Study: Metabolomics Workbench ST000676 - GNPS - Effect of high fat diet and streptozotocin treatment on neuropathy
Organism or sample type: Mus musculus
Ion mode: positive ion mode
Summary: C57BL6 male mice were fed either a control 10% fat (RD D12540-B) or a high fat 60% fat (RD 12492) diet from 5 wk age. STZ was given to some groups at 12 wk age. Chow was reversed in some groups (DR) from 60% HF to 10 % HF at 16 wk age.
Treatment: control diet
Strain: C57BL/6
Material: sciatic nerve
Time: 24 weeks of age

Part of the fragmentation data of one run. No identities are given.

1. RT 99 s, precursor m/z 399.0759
strong (>30%): 338.9661 317.1121 299.1631 296.2947 256.9586 59.0619
medium (5-30%): 381.3085 339.2554 339.1585 85.0261

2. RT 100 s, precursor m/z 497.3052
strong (>30%): 479.3316 184.0730
medium (5-30%): 495.7617 314.2753 185.0756 125.0000 105.1099 104.1071
weak (<5%): 86.0968

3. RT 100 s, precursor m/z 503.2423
strong (>30%): 503.2403
medium (5-30%): 460.2438 444.2771 340.2935 119.0871 59.0620
weak (<5%): 459.2420 251.1064 164.0037 88.1122

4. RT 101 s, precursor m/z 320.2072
strong (>30%): 285.1697 203.0896
medium (5-30%): 303.1762 137.0079 121.0135
weak (<5%): 303.2274 302.1982 119.0018

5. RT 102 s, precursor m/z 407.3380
strong (>30%): 390.2158 301.1394 239.1508 155.0110 133.0852 129.1011 89.0581
medium (5-30%): 307.6759 307.1661 177.1122

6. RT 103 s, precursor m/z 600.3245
strong (>30%): 600.3189 583.4417 539.2094 518.3193 415.2567
medium (5-30%): 540.3093 540.2355 459.2443 437.2035 133.0839

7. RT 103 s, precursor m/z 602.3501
strong (>30%): 602.3463
medium (5-30%): 557.2930 119.0846
weak (<5%): 585.4608 544.3345 541.1937 540.2310 421.2004 417.2526 416.2604

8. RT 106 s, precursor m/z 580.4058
strong (>30%): 522.3508
medium (5-30%): 580.4031 539.1355 531.2710 302.1428 301.1407 184.0722
weak (<5%): 504.3459

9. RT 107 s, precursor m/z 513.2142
strong (>30%): 513.2122 457.1522
medium (5-30%): 250.9832
weak (<5%): 496.3939

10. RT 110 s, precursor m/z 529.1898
strong (>30%): 529.1878 473.1226
medium (5-30%): 470.3000
weak (<5%): 511.2915 488.1948 59.0628

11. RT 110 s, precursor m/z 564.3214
strong (>30%): 564.3193
medium (5-30%): 547.2667 88.1137
weak (<5%): 504.2674 477.2252 435.1528 413.1902 279.1204 228.9977 119.0842

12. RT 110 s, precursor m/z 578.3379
strong (>30%): 578.3357 518.2514 457.2020
medium (5-30%): 88.1133
weak (<5%): 517.1539 491.2116 475.1998 435.1646 102.1270
